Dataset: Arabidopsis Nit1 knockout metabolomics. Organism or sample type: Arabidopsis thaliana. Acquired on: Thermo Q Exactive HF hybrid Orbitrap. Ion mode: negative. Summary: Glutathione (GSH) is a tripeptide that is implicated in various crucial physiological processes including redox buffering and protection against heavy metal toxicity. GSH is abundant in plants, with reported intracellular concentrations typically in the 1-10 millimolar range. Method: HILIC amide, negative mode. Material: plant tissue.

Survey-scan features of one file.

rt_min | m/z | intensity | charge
11.63 | 132.867 | 2.9e5 | -
11.66 | 180.973 | 9.6e5 | -
11.66 | 190.928 | 4.9e5 | -
11.66 | 191.855 | 2.6e5 | -
11.67 | 206.972 | 4.7e5 | -
11.67 | 154.973 | 2.8e5 | -
11.67 | 122.893 | 2.5e5 | -
11.69 | 103.919 | 2.8e5 | -
11.71 | 133.013 | 6.5e5 | -
11.71 | 213.916 | 2.6e5 | -
11.73 | 178.977 | 7.8e5 | -
11.73 | 146.938 | 4.2e5 | -
11.73 | 103.919 | 3.0e5 | -
11.73 | 152.978 | 2.8e5 | -
11.74 | 101.023 | 1.0e6 | -
11.75 | 216.877 | 3.4e6 | -
11.75 | 195.905 | 2.6e6 | 1
11.75 | 187.860 | 2.5e6 | -
11.75 | 189.857 | 1.6e6 | -
11.75 | 168.886 | 1.5e6 | -
11.75 | 239.904 | 1.2e6 | -
11.75 | 212.884 | 7.0e5 | -
11.75 | 132.867 | 3.8e5 | -
11.75 | 186.897 | 3.3e5 | -
11.75 | 122.893 | 3.1e5 | -
11.81 | 101.023 | 9.1e5 | -
11.81 | 96.968 | 4.9e5 | -
11.81 | 132.867 | 3.1e5 | -
11.82 | 103.919 | 2.6e5 | -
11.84 | 133.013 | 7.2e5 | -
11.88 | 170.883 | 4.5e5 | -
11.91 | 101.023 | 1.1e6 | -
11.91 | 132.867 | 3.3e5 | -
11.91 | 141.867 | 2.7e5 | -
11.99 | 146.938 | 3.3e5 | -
12.02 | 132.867 | 2.9e5 | -
12.04 | 133.013 | 8.1e5 | -
12.04 | 112.985 | 5.4e5 | -
12.07 | 133.013 | 7.5e5 | -
12.07 | 96.968 | 4.4e5 | -
12.16 | 132.867 | 2.8e5 | -
12.18 | 132.867 | 3.1e5 | -
12.21 | 101.023 | 9.4e5 | -
12.22 | 132.867 | 3.1e5 | -
12.30 | 96.968 | 3.7e5 | -
12.33 | 96.968 | 4.0e5 | -
12.39 | 132.867 | 3.1e5 | -
12.45 | 96.968 | 3.6e5 | -
12.45 | 132.867 | 2.6e5 | -
12.53 | 132.867 | 2.6e5 | -
12.55 | 91.002 | 2.0e6 | -
12.56 | 162.939 | 2.8e5 | -
12.64 | 91.002 | 2.0e6 | -
12.64 | 162.939 | 3.2e5 | -
12.64 | 96.968 | 3.1e5 | -
12.66 | 101.023 | 8.1e5 | -
12.70 | 162.939 | 3.5e5 | -
12.74 | 133.013 | 9.5e5 | -
12.74 | 162.939 | 3.6e5 | -
12.77 | 101.023 | 7.9e5 | -
12.79 | 112.985 | 5.0e5 | -
12.81 | 112.984 | 5.5e5 | -
12.81 | 96.968 | 2.8e5 | -
12.82 | 91.002 | 2.0e6 | -
12.83 | 162.939 | 3.9e5 | -
12.86 | 101.023 | 7.8e5 | -
12.87 | 112.985 | 4.8e5 | -
12.87 | 101.023 | 7.9e5 | -
12.90 | 91.002 | 2.0e6 | -
12.91 | 96.968 | 2.8e5 | -
12.94 | 101.023 | 7.2e5 | -
13.01 | 101.023 | 7.6e5 | -
13.01 | 162.939 | 4.5e5 | -
13.13 | 162.939 | 5.1e5 | -
13.21 | 162.939 | 4.9e5 | -
13.26 | 101.023 | 6.9e5 | -
13.28 | 101.023 | 7.0e5 | -
13.28 | 162.939 | 5.5e5 | -
13.32 | 161.045 | 2.5e5 | -
13.39 | 112.985 | 4.5e5 | -
13.39 | 401.899 | 3.4e5 | -
13.40 | 162.939 | 6.8e5 | -
13.40 | 209.949 | 1.4e6 | 1
13.40 | 243.899 | 1.3e6 | -
13.40 | 231.943 | 1.2e6 | -
13.40 | 245.895 | 5.2e5 | -
13.41 | 101.023 | 6.8e5 | -
13.44 | 101.023 | 7.2e5 | -
13.45 | 316.921 | 5.8e5 | -
13.48 | 91.002 | 2.0e6 | -
13.57 | 101.023 | 6.5e5 | -
13.58 | 162.939 | 6.8e5 | -
13.60 | 101.023 | 6.4e5 | -
13.62 | 101.023 | 6.6e5 | -
13.62 | 162.939 | 6.5e5 | -
13.69 | 162.939 | 6.9e5 | -
13.69 | 101.023 | 6.2e5 | -
13.82 | 101.023 | 5.8e5 | -
13.86 | 101.023 | 6.3e5 | -
13.89 | 162.939 | 7.3e5 | -
